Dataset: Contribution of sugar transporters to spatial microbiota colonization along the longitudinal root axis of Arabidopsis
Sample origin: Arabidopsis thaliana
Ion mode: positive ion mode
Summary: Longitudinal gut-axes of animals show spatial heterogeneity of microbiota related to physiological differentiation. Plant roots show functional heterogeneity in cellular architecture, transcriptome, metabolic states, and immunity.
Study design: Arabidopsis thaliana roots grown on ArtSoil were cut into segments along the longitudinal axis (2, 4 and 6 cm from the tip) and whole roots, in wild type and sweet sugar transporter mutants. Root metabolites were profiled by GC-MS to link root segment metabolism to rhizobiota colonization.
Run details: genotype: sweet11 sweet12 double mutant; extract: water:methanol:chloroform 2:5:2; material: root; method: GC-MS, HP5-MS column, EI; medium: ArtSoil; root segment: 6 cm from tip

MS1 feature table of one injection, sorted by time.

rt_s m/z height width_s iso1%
965 248.0 6.2e3 5 -
965 263.0 4.8e3 5 -
965 106.0 2.6e3 12 -
965 335.1 2.6e3 5 -
965 376.1 2.3e3 5 -
965 291.1 6.3e3 6 -
965 287.1 3.6e3 5 -
965 277.1 7.9e3 5 -
965 91.0 5.6e3 8 -
965 334.1 4.5e3 5 -
965 278.1 3.4e3 4 -
965 255.0 3.0e3 4 -
965 264.0 2.4e3 5 -
966 273.1 7.5e3 4 25
966 233.0 5.8e3 8 -
966 215.1 3.8e3 9 -
966 250.0 3.5e3 5 -
966 135.0 3.0e3 8 -
966 306.1 8.5e3 5 -
966 141.0 2.3e3 12 -
966 117.0 1.9e4 5 -
966 249.0 1.1e4 5 -
966 321.1 1.0e4 5 -
966 345.1 5.5e3 4 -
966 72.1 5.0e3 6 -
966 175.0 3.1e3 8 -
966 317.1 2.8e3 5 -
966 113.0 2.5e3 9 -
966 346.1 2.4e3 4 -
966 133.0 1.8e4 6 -
966 189.0 1.8e4 4 -
966 331.1 1.3e4 3 -
966 157.0 1.1e4 5 -
966 221.1 9.8e3 4 -
966 143.0 9.3e3 4 -
966 332.1 6.4e3 3 -
966 230.1 4.9e3 8 -
966 145.0 4.3e3 4 -
966 161.0 3.4e3 5 -
966 222.0 3.3e3 4 -
966 150.0 3.1e3 6 -
966 453.2 2.6e3 3 35
966 87.0 2.4e3 12 -
966 318.1 2.3e3 7 -
966 81.0 2.3e3 5 -
966 183.0 2.1e3 3 -
966 305.1 1.4e4 5 -
966 231.1 1.2e4 2 -
966 229.1 1.1e4 4 -
966 220.1 1.0e4 2 -
966 245.1 8.8e3 2 28
966 163.0 7.3e3 4 -
966 203.0 7.0e3 3 -
966 190.1 4.9e3 6 -
966 333.1 4.3e3 3 -
966 247.0 4.3e3 4 -
966 155.0 4.0e3 3 -
966 451.2 3.8e3 3 46
966 177.0 2.9e3 3 -
966 232.1 4.1e3 3 -
966 241.1 2.8e3 2 -
966 293.1 2.4e3 4 -
968 85.0 3.2e3 5 -
969 289.1 3.0e3 2 -
970 327.2 2.0e3 2 25
974 231.1 3.4e3 2 -
974 441.2 1.1e4 2 41
974 382.2 3.5e3 2 -
974 135.0 3.1e3 3 -
974 317.1 2.4e3 2 -
975 291.1 1.5e4 2 33
975 393.2 1.2e4 2 38
975 293.1 9.9e3 2 24
975 434.2 9.8e3 2 43
975 456.2 8.7e3 2 46
975 143.0 6.4e3 2 19
975 243.1 5.3e3 2 -
975 206.0 5.0e3 3 -
975 230.1 4.6e3 2 -
975 419.2 4.3e3 2 37
975 177.0 4.3e3 2 -
975 190.1 4.1e3 2 -
975 161.0 3.8e3 2 -
975 157.0 3.6e3 2 -
975 215.0 2.9e3 2 -
975 175.0 2.4e3 3 -
975 205.1 1.3e4 3 -
975 507.3 9.5e3 2 44
975 189.0 5.9e3 2 -
975 203.0 3.6e3 3 -
976 369.1 6.8e3 3 35
976 145.0 4.5e3 2 -
976 401.0 1.8e4 2 40
976 267.0 1.7e4 3 28
976 327.0 1.5e4 2 32
976 431.1 1.3e4 2 -
976 325.0 9.2e3 2 -
976 399.0 7.3e3 2 -
976 339.0 6.0e3 1 -
976 489.1 5.4e3 2 43
